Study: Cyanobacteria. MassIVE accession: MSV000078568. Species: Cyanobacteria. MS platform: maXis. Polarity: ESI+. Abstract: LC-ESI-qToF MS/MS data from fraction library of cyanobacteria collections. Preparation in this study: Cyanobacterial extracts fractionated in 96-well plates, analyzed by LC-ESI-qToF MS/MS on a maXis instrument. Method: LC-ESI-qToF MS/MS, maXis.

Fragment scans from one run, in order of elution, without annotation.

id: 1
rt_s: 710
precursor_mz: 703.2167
m_z: [158.9623, 226.9485, 294.9338, 362.9233, 364.9253, 430.9130, 431.9128, 498.8992, 566.8855, 634.8810, 672.4363, 698.9705, 699.3709, 699.4910, 699.9917, 700.4904, 701.3965, 701.4962]
intensity: [23, 46, 6, 46, 5, 100, 11, 19, 28, 4, 4, 9, 4, 10, 20, 6, 4, 5]

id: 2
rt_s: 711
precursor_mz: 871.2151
m_z: [136.0750, 146.1157, 158.9614, 226.9490, 226.9860, 240.1271, 252.8749, 294.9362, 309.1501, 330.2369, 353.0280, 362.9268, 384.1776, 404.9132, 412.0876, 430.9120, 431.9474, 436.8658, 438.4976, 495.5706, 498.8889, 499.9121, 566.8864, 566.9836, 573.1808, 592.8177, 595.8494, 634.8708, 702.8762, 711.4515, 800.6961, 811.6671, 815.6060, 821.6063, 838.8513, 869.6556]
intensity: [7, 8, 32, 100, 8, 12, 8, 8, 7, 7, 8, 25, 8, 7, 9, 31, 7, 7, 7, 7, 14, 8, 11, 9, 8, 11, 8, 8, 7, 7, 7, 7, 8, 7, 8, 7]

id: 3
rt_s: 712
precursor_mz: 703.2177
m_z: [158.9633, 215.1129, 226.9491, 227.9527, 259.9740, 294.9389, 297.9950, 362.9261, 363.9206, 430.9130, 431.9160, 432.9171, 498.9012, 499.9019, 520.9136, 566.8889, 634.8738, 661.0573, 663.3357, 669.4500, 670.4688, 698.9836, 699.4894, 699.7221, 699.9845, 700.4538, 700.5078, 701.0095, 701.3926]
intensity: [17, 5, 98, 8, 5, 7, 4, 58, 5, 100, 8, 5, 25, 7, 4, 19, 6, 5, 4, 6, 4, 7, 10, 4, 12, 6, 9, 8, 14]

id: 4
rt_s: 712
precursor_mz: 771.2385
m_z: [158.9618, 200.9607, 226.9499, 227.0104, 228.9545, 243.9349, 249.1083, 294.9363, 301.9753, 343.1209, 362.9236, 372.1566, 383.2116, 383.3091, 404.9059, 430.9131, 432.9180, 498.8995, 498.9533, 500.9087, 501.3241, 532.8430, 566.4966, 566.8883, 567.9324, 573.4605, 634.8765, 639.4435, 686.4614, 702.4167, 702.8697, 703.4771, 737.7010, 767.6208, 768.5336, 769.5449]
intensity: [26, 9, 100, 12, 16, 7, 10, 9, 7, 8, 53, 8, 8, 8, 8, 54, 13, 64, 9, 14, 8, 8, 9, 24, 10, 7, 29, 8, 8, 9, 8, 9, 9, 9, 8, 17]

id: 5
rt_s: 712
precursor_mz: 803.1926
m_z: [158.9639, 193.8629, 226.9494, 228.9421, 327.0775, 362.9247, 379.2141, 388.1312, 430.9137, 431.2118, 435.1755, 438.5066, 464.1369, 494.5591, 495.5714, 498.9014, 499.9055, 522.5953, 550.2385, 550.4813, 556.9424, 566.8900, 567.1077, 625.0946, 634.8765, 666.1265, 666.8148, 737.5065, 743.6794, 760.7546, 768.5565, 789.5886, 799.3745, 799.6724, 799.8696, 801.6769]
intensity: [29, 8, 100, 8, 9, 35, 8, 10, 31, 8, 9, 14, 8, 9, 8, 24, 10, 20, 9, 8, 8, 10, 10, 9, 8, 8, 9, 8, 9, 9, 11, 9, 9, 8, 9, 8]

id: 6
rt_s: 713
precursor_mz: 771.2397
m_z: [107.0837, 108.0846, 109.0943, 146.1110, 158.9613, 159.9658, 165.0893, 193.0878, 193.1625, 214.1333, 226.9495, 226.9892, 228.9630, 242.9320, 259.8679, 261.1107, 263.1137, 294.9350, 362.9228, 376.3250, 430.2126, 430.9123, 434.8930, 494.5616, 498.9026, 515.8937, 536.2836, 566.8909, 567.8906, 568.8950, 631.7880, 634.8781, 701.3937, 702.8593, 703.8724, 767.8334]
intensity: [6, 6, 5, 6, 30, 5, 5, 7, 6, 7, 100, 6, 6, 5, 6, 5, 5, 6, 37, 6, 6, 32, 6, 6, 35, 7, 8, 29, 9, 6, 5, 17, 6, 10, 6, 7]

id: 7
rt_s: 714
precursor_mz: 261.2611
m_z: [123.9563, 124.0848, 146.8696, 188.0531, 188.9819, 219.1853, 253.8569, 259.1059, 259.2765]
intensity: [51, 52, 60, 65, 49, 63, 100, 49, 43]

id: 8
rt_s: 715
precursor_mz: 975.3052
m_z: [158.9633, 226.9488, 244.1055, 267.1055, 268.9590, 294.9380, 300.9592, 320.8635, 336.9235, 360.9943, 362.9220, 363.9278, 430.9112, 431.9309, 465.2197, 494.5654, 495.5618, 498.8995, 530.5711, 627.3243, 633.7596, 634.8732, 639.3378, 695.1630, 702.8596, 705.0020, 720.7962, 770.8524, 809.6221, 825.5520, 838.8458, 872.8344, 907.7874, 927.6544, 970.9265, 971.6516]
intensity: [13, 100, 8, 7, 6, 14, 6, 6, 6, 7, 29, 13, 31, 6, 6, 6, 8, 8, 6, 7, 6, 6, 7, 6, 32, 7, 6, 8, 9, 6, 12, 8, 8, 6, 7, 7]

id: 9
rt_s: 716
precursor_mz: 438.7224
m_z: [158.9606, 214.2525, 242.2804, 248.7479, 275.0968, 301.2055, 301.8965, 307.9664, 312.0232, 321.1285, 337.2499, 342.7753, 348.0746, 360.3268, 371.1649, 371.2329, 372.1823, 380.1339, 399.1976, 406.2131, 434.1892, 436.2314, 436.3686, 436.4767, 437.1899]
intensity: [35, 32, 57, 34, 36, 33, 34, 35, 28, 44, 31, 31, 36, 35, 100, 28, 40, 38, 36, 30, 31, 43, 33, 28, 22]

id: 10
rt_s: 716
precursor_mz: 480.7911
m_z: [186.9965, 226.9509, 242.2788, 254.2890, 258.2738, 270.3225, 282.3114, 313.0468, 364.9951, 411.1042, 411.3301, 441.2956, 441.7511, 442.2991, 446.3885, 447.0698, 463.4952, 465.7082, 478.5440, 479.2756]
intensity: [49, 72, 61, 47, 42, 49, 51, 44, 52, 41, 52, 33, 45, 100, 44, 43, 45, 40, 53, 50]

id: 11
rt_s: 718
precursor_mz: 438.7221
m_z: [127.1517, 215.2539, 226.9484, 243.2900, 243.9453, 249.1471, 252.8744, 260.1612, 297.9172, 303.8293, 305.1521, 306.0496, 322.9788, 332.9635, 355.2542, 367.6960, 371.1610, 372.1582, 372.1850, 373.1924, 391.2201, 396.2421, 399.1887, 405.6807, 435.0280, 436.3341, 436.4401, 437.1618]
intensity: [64, 48, 46, 44, 60, 41, 40, 53, 49, 42, 41, 53, 41, 47, 51, 56, 100, 64, 47, 45, 56, 49, 40, 54, 46, 47, 48, 41]

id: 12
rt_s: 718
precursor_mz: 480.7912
m_z: [106.9463, 148.9854, 175.9574, 216.9153, 226.9449, 232.9070, 242.2855, 254.2780, 256.2605, 286.3145, 303.2642, 343.1408, 356.3877, 391.2122, 395.1220, 441.2924, 443.3006, 444.1682, 447.8493, 462.4985, 477.4922, 478.5406]
intensity: [49, 51, 46, 58, 54, 43, 51, 51, 44, 47, 69, 48, 49, 52, 43, 65, 100, 54, 65, 46, 46, 44]

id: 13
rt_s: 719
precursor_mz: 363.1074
m_z: [158.9647, 159.1140, 160.9666, 179.1013, 219.0447, 226.9501, 227.9538, 252.8632, 293.1996, 294.8611, 347.1768, 360.3684, 361.1053, 361.1559, 361.2301]
intensity: [48, 6, 5, 6, 6, 100, 8, 6, 5, 5, 6, 5, 6, 5, 6]

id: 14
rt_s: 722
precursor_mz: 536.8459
m_z: [129.9915, 175.1445, 226.9563, 227.9486, 241.2879, 243.9409, 264.9313, 265.9619, 268.2971, 268.9727, 282.3147, 284.2939, 285.3012, 310.3444, 311.9308, 326.9008, 341.2250, 401.9839, 403.1377, 404.9214, 421.1471, 423.1924, 439.3023, 454.7749, 458.9470, 469.2601, 492.5417, 494.5165, 518.2508, 529.8611, 533.4127, 533.8392, 534.3289, 534.8468, 535.0401, 535.3091]
intensity: [46, 48, 96, 54, 49, 43, 55, 84, 44, 49, 64, 68, 56, 63, 47, 63, 46, 49, 44, 56, 100, 58, 68, 45, 52, 51, 59, 48, 48, 45, 49, 49, 60, 49, 56, 63]

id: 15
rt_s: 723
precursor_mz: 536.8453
m_z: [129.9827, 158.9647, 159.9833, 200.9467, 226.9526, 235.1923, 240.2726, 255.1396, 256.2928, 265.9593, 282.3311, 284.2970, 302.9206, 310.3379, 318.7896, 320.8591, 336.9264, 339.2474, 362.9636, 376.3487, 420.7825, 422.1536, 422.9518, 430.9069, 453.7824, 465.7805, 466.2314, 492.2464, 505.8118, 520.5462, 522.5502, 525.8392, 533.8221, 534.3280, 534.5677, 535.3271]
intensity: [22, 27, 25, 25, 32, 22, 23, 22, 25, 27, 25, 53, 23, 23, 23, 32, 25, 28, 36, 24, 22, 22, 32, 37, 37, 22, 26, 28, 29, 22, 22, 27, 22, 29, 100, 41]

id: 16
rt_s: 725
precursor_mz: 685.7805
m_z: [134.1420, 154.0400, 158.9624, 173.1207, 181.0798, 193.0800, 200.0820, 226.9477, 238.9977, 288.1281, 291.1656, 294.9284, 298.2945, 304.9951, 325.2096, 354.8410, 362.9257, 363.2371, 375.2498, 394.3345, 430.9106, 437.1835, 477.4911, 498.9048, 522.5906, 546.4562, 597.3436, 619.5222, 621.5440, 669.9540, 677.1939, 682.4285, 682.9847, 683.1175, 683.4324, 683.4916]
intensity: [26, 20, 48, 20, 23, 20, 23, 100, 21, 25, 27, 22, 19, 21, 21, 23, 32, 21, 20, 21, 48, 21, 20, 23, 24, 21, 20, 28, 22, 22, 22, 19, 21, 26, 94, 33]

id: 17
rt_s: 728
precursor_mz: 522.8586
m_z: [158.9633, 185.8890, 230.9972, 252.8250, 253.1858, 254.9809, 255.2860, 270.2732, 270.3154, 282.3216, 284.3106, 295.9380, 296.3250, 298.2290, 307.9522, 312.3230, 320.8708, 321.8667, 338.8373, 340.3680, 385.2285, 386.8588, 419.7132, 453.1692, 455.3150, 457.7383, 467.0656, 478.9485, 481.5167, 490.6985, 492.3836, 516.9166, 519.5647, 520.3695, 520.5783, 521.2005]
intensity: [32, 26, 45, 29, 35, 29, 32, 28, 59, 34, 32, 35, 29, 31, 26, 37, 29, 31, 31, 35, 27, 34, 34, 27, 28, 26, 26, 27, 32, 27, 37, 27, 27, 29, 100, 32]

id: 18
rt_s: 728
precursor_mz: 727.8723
m_z: [119.0876, 137.1358, 165.1408, 205.0860, 207.1112, 226.9492, 243.1745, 247.0934, 270.9802, 294.9702, 320.8596, 324.1410, 325.1448, 331.1967, 366.8941, 388.8455, 420.8799, 430.9113, 432.9790, 458.9097, 480.5653, 481.1631, 517.8897, 573.7424, 583.8764, 587.7484, 590.1385, 607.8788, 640.9345, 685.4360, 686.4387, 687.4413, 698.4734, 711.9472, 723.5626, 725.7641]
intensity: [11, 15, 13, 11, 12, 51, 12, 11, 11, 11, 13, 11, 14, 12, 13, 13, 15, 11, 11, 11, 16, 11, 12, 13, 14, 11, 13, 10, 10, 100, 95, 16, 12, 14, 14, 16]

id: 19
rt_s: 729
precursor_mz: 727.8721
m_z: [119.0788, 136.0452, 149.1356, 158.9586, 184.8909, 207.0998, 226.9471, 250.1335, 265.9629, 340.9393, 353.0926, 358.2296, 363.9198, 375.2535, 388.8534, 389.8349, 401.2274, 427.2679, 430.9155, 460.8726, 474.3352, 482.8800, 502.4170, 527.4379, 594.8074, 643.0167, 680.5322, 685.2743, 685.4344, 686.4360, 693.9008, 698.5038, 725.3515, 725.4242, 725.5422, 726.0344]
intensity: [11, 10, 11, 9, 10, 11, 15, 8, 14, 9, 11, 9, 11, 9, 10, 9, 9, 9, 9, 12, 9, 11, 11, 10, 11, 9, 11, 10, 100, 41, 16, 10, 9, 9, 14, 10]

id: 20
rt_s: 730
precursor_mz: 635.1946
m_z: [156.9902, 158.9628, 184.8828, 200.9469, 218.9208, 226.1152, 226.9501, 227.9530, 235.1314, 237.2383, 294.9343, 298.1947, 362.9259, 363.2179, 363.9084, 363.9540, 371.1675, 430.9131, 431.9198, 432.9156, 434.6658, 484.5473, 498.9001, 556.5349, 563.6028, 566.8801, 569.3134, 570.9055, 590.6946, 592.6403, 598.4039, 631.4439, 631.5444, 632.4998, 632.8947, 633.4150]
intensity: [8, 51, 7, 7, 7, 9, 100, 9, 5, 6, 8, 6, 61, 6, 5, 6, 5, 71, 12, 6, 5, 6, 22, 7, 6, 7, 7, 7, 9, 5, 7, 7, 6, 12, 8, 8]

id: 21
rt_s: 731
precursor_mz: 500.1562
m_z: [60.0897, 67.9620, 158.9639, 226.9503, 227.9561, 228.9516, 247.1655, 261.1082, 265.9629, 294.9366, 299.1920, 320.8574, 321.0463, 362.9246, 365.1622, 386.8472, 388.8614, 430.9138, 460.4457, 469.2917, 474.3657, 496.5760, 497.5776, 498.5856]
intensity: [5, 4, 29, 100, 4, 4, 5, 4, 7, 8, 5, 9, 4, 26, 5, 5, 4, 7, 7, 6, 4, 7, 18, 4]

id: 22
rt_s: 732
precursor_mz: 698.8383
m_z: [146.1257, 158.9619, 167.0228, 213.0490, 219.0973, 219.1209, 225.1109, 226.9502, 227.9493, 241.1524, 259.1599, 270.9833, 292.9572, 297.9814, 300.1995, 311.2901, 341.1889, 362.9290, 370.2407, 396.9025, 414.7303, 414.8681, 430.9113, 498.8971, 531.3746, 566.8892, 623.4744, 629.5004, 629.5404, 631.1190, 634.8850, 652.5317, 657.5988, 696.4935, 696.6493, 697.0224]
intensity: [8, 13, 7, 9, 12, 6, 8, 100, 7, 6, 8, 6, 7, 6, 6, 7, 8, 21, 6, 6, 7, 8, 51, 12, 7, 35, 7, 7, 7, 8, 8, 7, 7, 7, 10, 9]

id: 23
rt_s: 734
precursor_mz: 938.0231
m_z: [226.9493, 226.9951, 254.9040, 292.9702, 294.9380, 362.9237, 428.2502, 430.9112, 431.9144, 436.1592, 462.0981, 496.5634, 498.9034, 549.4073, 551.2002, 552.2009, 553.4696, 591.2652, 602.7028, 608.7457, 613.2312, 627.2192, 627.3244, 628.2267, 634.8705, 656.3785, 659.2491, 660.2447, 661.2302, 702.8483, 770.8489, 800.6678, 845.2720, 849.5408, 855.4432, 867.7900]
intensity: [100, 11, 10, 11, 10, 37, 10, 17, 12, 9, 8, 13, 9, 8, 14, 19, 9, 11, 10, 8, 10, 23, 9, 10, 24, 9, 29, 11, 14, 12, 15, 10, 9, 11, 11, 8]

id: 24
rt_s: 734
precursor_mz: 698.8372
m_z: [133.0835, 158.0635, 158.9640, 200.9548, 213.8858, 219.0992, 226.9495, 228.9508, 237.1396, 262.1469, 270.9664, 292.9532, 294.9405, 299.1591, 302.1790, 311.2869, 316.1902, 345.2467, 362.9279, 388.8503, 426.8801, 430.9105, 436.3130, 460.8585, 488.8697, 498.9019, 511.3569, 564.9104, 566.8864, 596.3450, 612.4234, 634.8691, 634.9530, 655.5886, 695.9550, 696.6443]
intensity: [8, 9, 34, 11, 9, 11, 100, 8, 11, 11, 12, 8, 9, 11, 11, 15, 8, 9, 15, 9, 8, 43, 10, 10, 16, 25, 9, 9, 45, 9, 8, 13, 9, 9, 9, 13]

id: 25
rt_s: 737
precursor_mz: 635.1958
m_z: [90.9747, 158.9633, 216.1268, 226.9507, 227.9548, 251.1601, 264.1452, 268.3039, 294.9343, 298.3145, 311.2848, 362.9256, 363.9306, 364.9263, 371.0596, 422.4728, 430.9143, 431.9202, 432.9192, 464.5142, 482.5193, 496.9322, 498.9037, 498.9879, 510.5558, 528.1547, 549.4827, 551.3452, 566.1320, 566.8938, 567.8918, 571.4706, 598.9142, 631.4470, 632.4179, 633.4160]
intensity: [8, 72, 6, 100, 11, 7, 6, 11, 13, 7, 9, 98, 9, 6, 7, 6, 55, 7, 8, 8, 7, 7, 14, 6, 10, 6, 7, 7, 7, 10, 7, 7, 8, 9, 7, 19]

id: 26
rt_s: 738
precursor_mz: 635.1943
m_z: [158.9626, 171.8347, 226.9495, 282.1170, 294.9391, 322.2091, 362.9253, 363.9301, 364.9322, 430.9124, 431.9104, 482.5229, 498.9023, 499.8987, 567.8875, 631.4512, 633.0946, 633.4249]
intensity: [27, 4, 100, 4, 13, 5, 78, 8, 5, 70, 4, 6, 20, 4, 5, 5, 4, 16]

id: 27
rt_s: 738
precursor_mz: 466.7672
m_z: [158.9622, 216.9583, 226.9489, 242.2863, 256.3040, 265.1292, 265.9651, 296.3280, 350.8039, 365.2757, 379.1444, 455.3021, 463.7716, 464.2980, 464.3793, 464.5207, 465.0848]
intensity: [28, 26, 100, 22, 23, 24, 28, 44, 30, 32, 21, 30, 25, 25, 22, 53, 23]

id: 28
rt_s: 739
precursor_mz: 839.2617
m_z: [129.0068, 158.9623, 210.9255, 226.9506, 227.9532, 228.9540, 265.9626, 273.1066, 294.9355, 304.0918, 333.9578, 358.0862, 361.2900, 362.9241, 404.9091, 430.9120, 432.9497, 453.9062, 498.9013, 499.9019, 566.8878, 567.8992, 568.9019, 634.8790, 636.8943, 669.9684, 702.8613, 703.8621, 704.8509, 770.8609, 771.4827, 771.8511, 836.5521, 837.5480, 837.6009, 837.6693]
intensity: [5, 20, 5, 100, 9, 7, 8, 6, 11, 5, 5, 5, 5, 25, 5, 45, 5, 5, 24, 5, 61, 7, 8, 26, 6, 6, 32, 8, 5, 11, 5, 10, 6, 11, 9, 7]

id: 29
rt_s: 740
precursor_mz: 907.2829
m_z: [122.0960, 147.1207, 158.9606, 216.9174, 226.9494, 227.9547, 228.9573, 292.9674, 294.9464, 295.0041, 359.3411, 362.9247, 367.2445, 430.9195, 483.0238, 494.5777, 498.9017, 502.9384, 566.8909, 567.8826, 590.2493, 592.4654, 613.2225, 626.3044, 631.2573, 633.2250, 634.8787, 650.3196, 702.8668, 746.6454, 770.8568, 838.8226, 838.8568, 903.5554, 904.5809, 905.5441]
intensity: [8, 7, 9, 15, 100, 15, 12, 8, 12, 9, 8, 40, 9, 45, 8, 10, 11, 8, 21, 8, 8, 8, 8, 8, 11, 8, 25, 9, 29, 9, 36, 11, 10, 16, 11, 10]

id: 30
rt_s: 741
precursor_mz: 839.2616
m_z: [129.9827, 158.9630, 161.1331, 226.9497, 263.1214, 268.1609, 282.2844, 283.2011, 294.9400, 301.2086, 362.9232, 430.9123, 447.9153, 498.9008, 559.5381, 566.8894, 568.8890, 570.9434, 634.8799, 671.2674, 702.8650, 702.9513, 703.8561, 704.8713, 711.4906, 770.8536, 771.8710, 806.0219, 835.6698]
intensity: [4, 12, 4, 100, 4, 4, 4, 4, 9, 4, 10, 38, 5, 10, 4, 46, 5, 4, 44, 4, 35, 4, 6, 8, 4, 11, 7, 4, 4]

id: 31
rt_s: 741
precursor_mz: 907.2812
m_z: [158.9612, 200.9581, 226.9509, 294.9345, 333.9399, 336.9281, 362.9217, 378.8930, 398.2278, 401.0359, 426.3634, 430.9147, 430.9608, 431.9031, 438.1489, 458.9357, 475.2455, 496.1924, 498.9006, 565.2430, 566.8940, 567.9129, 581.2189, 591.2604, 631.2458, 632.2895, 634.8785, 702.7762, 702.8666, 703.0083, 770.8538, 771.8455, 772.4955, 777.0480, 884.8026, 904.5709]
intensity: [29, 7, 100, 8, 7, 6, 42, 7, 7, 7, 7, 41, 7, 6, 6, 7, 8, 7, 16, 6, 18, 16, 9, 7, 10, 7, 21, 6, 35, 7, 20, 8, 6, 6, 8, 10]

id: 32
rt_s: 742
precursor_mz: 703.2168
m_z: [129.9896, 130.9669, 158.9618, 197.0762, 226.9494, 227.9564, 235.1223, 242.2787, 294.9373, 294.9702, 339.2367, 345.2551, 348.0929, 362.9268, 379.2380, 419.3221, 430.9147, 431.9173, 432.9177, 442.4201, 495.2617, 497.8516, 498.8981, 564.9263, 566.8920, 571.0197, 577.8247, 583.4872, 607.0501, 628.7125, 634.8873, 669.4542, 670.4791, 699.9889, 701.3975, 701.5912]
intensity: [7, 6, 32, 6, 100, 7, 6, 6, 7, 8, 8, 6, 5, 31, 6, 6, 87, 9, 5, 6, 14, 6, 31, 6, 12, 6, 6, 6, 6, 7, 10, 6, 9, 6, 16, 6]

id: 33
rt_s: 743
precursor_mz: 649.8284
m_z: [129.9941, 140.1864, 151.0394, 158.9603, 174.9475, 176.1232, 207.0970, 223.1302, 226.9515, 233.1251, 235.1265, 236.1259, 247.0028, 249.1370, 251.1605, 272.2066, 282.3199, 303.0971, 319.2567, 321.2356, 322.2488, 325.0660, 335.1446, 362.9237, 393.3471, 394.2632, 407.2794, 447.3799, 462.2962, 515.8878, 519.3607, 520.3713, 521.3743, 585.7531, 609.5063, 647.4303]
intensity: [18, 16, 17, 44, 16, 17, 60, 30, 38, 18, 46, 18, 19, 31, 18, 19, 23, 16, 19, 19, 26, 21, 19, 31, 18, 18, 26, 18, 19, 17, 100, 22, 18, 18, 25, 40]

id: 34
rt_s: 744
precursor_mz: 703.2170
m_z: [153.9604, 158.2061, 158.9619, 165.0151, 226.8781, 226.9021, 226.9490, 227.0700, 228.9551, 284.2024, 287.1316, 305.2616, 309.2341, 327.0734, 327.8944, 347.2162, 361.2477, 362.9234, 428.8799, 430.9109, 431.9119, 439.2023, 495.2659, 498.8987, 499.8874, 551.3277, 566.5952, 566.8854, 633.4791, 643.1006, 657.7096, 663.4503, 699.4836, 701.4042, 701.5300, 701.5910]
intensity: [7, 10, 65, 6, 6, 6, 100, 6, 6, 8, 5, 5, 7, 5, 6, 6, 6, 28, 6, 70, 10, 9, 29, 22, 10, 28, 5, 23, 6, 6, 7, 26, 6, 34, 9, 5]

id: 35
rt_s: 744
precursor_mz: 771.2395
m_z: [94.1029, 108.0781, 158.9634, 162.9944, 179.1352, 226.9488, 228.9563, 230.9361, 233.1213, 235.1338, 263.1239, 362.9244, 371.1548, 422.8894, 430.9101, 431.9190, 437.1861, 441.2676, 444.2831, 474.8799, 498.8994, 507.1496, 566.8870, 566.9551, 601.1797, 628.3962, 634.8782, 635.4989, 660.7339, 697.5305, 702.8683, 727.4676, 746.1274, 767.4950, 768.5112, 769.6921]
intensity: [9, 17, 29, 7, 7, 100, 7, 6, 7, 6, 8, 29, 6, 7, 31, 7, 6, 10, 6, 6, 33, 6, 38, 8, 6, 7, 14, 7, 7, 6, 9, 8, 6, 6, 7, 8]

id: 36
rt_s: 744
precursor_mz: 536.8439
m_z: [60.0525, 129.9869, 199.0048, 223.0760, 226.9495, 254.2828, 255.2758, 256.2590, 265.9556, 267.1185, 270.3084, 282.3161, 283.2037, 284.2943, 284.3329, 285.3003, 299.0588, 303.2625, 334.9578, 342.3542, 371.1566, 404.9012, 439.4982, 466.5140, 471.8021, 472.8875, 481.2578, 483.5258, 489.7939, 490.7984, 492.5737, 503.1037, 534.5199, 534.5585, 534.6119, 535.3437]
intensity: [36, 28, 35, 40, 47, 27, 25, 53, 49, 23, 28, 47, 25, 100, 30, 25, 31, 24, 27, 28, 24, 27, 29, 31, 23, 27, 29, 24, 30, 44, 34, 19, 24, 50, 23, 23]

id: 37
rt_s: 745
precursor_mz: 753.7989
m_z: [94.0624, 140.0729, 158.9628, 184.9715, 226.9467, 270.9794, 271.1825, 286.8450, 329.2433, 336.9527, 362.9704, 424.1711, 427.2547, 439.1979, 448.9169, 465.2127, 485.0716, 521.1400, 598.2706, 681.0026, 685.4319, 686.4357, 687.4452, 688.4427, 693.3453, 695.3513, 709.3762, 709.5218, 710.3873, 710.4806, 710.8625, 711.3790, 711.5005, 712.3757, 726.4483, 749.5173]
intensity: [7, 8, 19, 7, 19, 8, 7, 13, 7, 7, 7, 7, 8, 8, 7, 7, 7, 7, 8, 8, 100, 49, 27, 19, 8, 9, 53, 8, 31, 7, 9, 57, 7, 22, 7, 7]

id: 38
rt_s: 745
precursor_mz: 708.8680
m_z: [226.9488, 383.1400, 439.1996, 440.2045, 495.2614, 496.2664, 551.3254, 552.3293, 607.3879, 608.3866, 663.4519, 664.4561, 665.4573]
intensity: [4, 7, 18, 6, 48, 24, 27, 15, 19, 9, 100, 39, 14]

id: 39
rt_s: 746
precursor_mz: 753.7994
m_z: [146.1164, 226.9517, 265.9552, 362.9279, 507.1355, 557.9133, 596.6504, 685.4332, 686.4392, 687.4461, 688.4461, 690.0979, 693.3444, 694.3487, 695.3541, 709.3751, 710.3835, 711.3775, 711.4719, 712.3849, 713.3826, 726.4689, 738.6343, 750.4023, 751.5029]
intensity: [7, 10, 5, 4, 5, 4, 4, 100, 48, 10, 5, 4, 4, 6, 5, 45, 23, 29, 6, 14, 8, 6, 4, 4, 5]

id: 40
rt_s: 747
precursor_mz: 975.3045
m_z: [135.0003, 158.9652, 226.9494, 227.1423, 294.9362, 309.1287, 310.1327, 311.1646, 312.1749, 314.3394, 315.1089, 315.1854, 316.1255, 316.3335, 319.2195, 321.1991, 362.9243, 430.9135, 431.9175, 498.8929, 566.8866, 571.4326, 642.9705, 685.4352, 686.4468, 686.6178, 687.4366, 702.8605, 770.8533, 807.5525, 809.8555, 838.8463, 839.8586, 906.8226, 941.5551, 973.7227]
intensity: [10, 14, 100, 8, 28, 13, 9, 8, 9, 10, 19, 9, 9, 12, 11, 9, 48, 40, 9, 12, 20, 8, 8, 9, 18, 9, 17, 21, 20, 8, 8, 21, 9, 15, 10, 8]
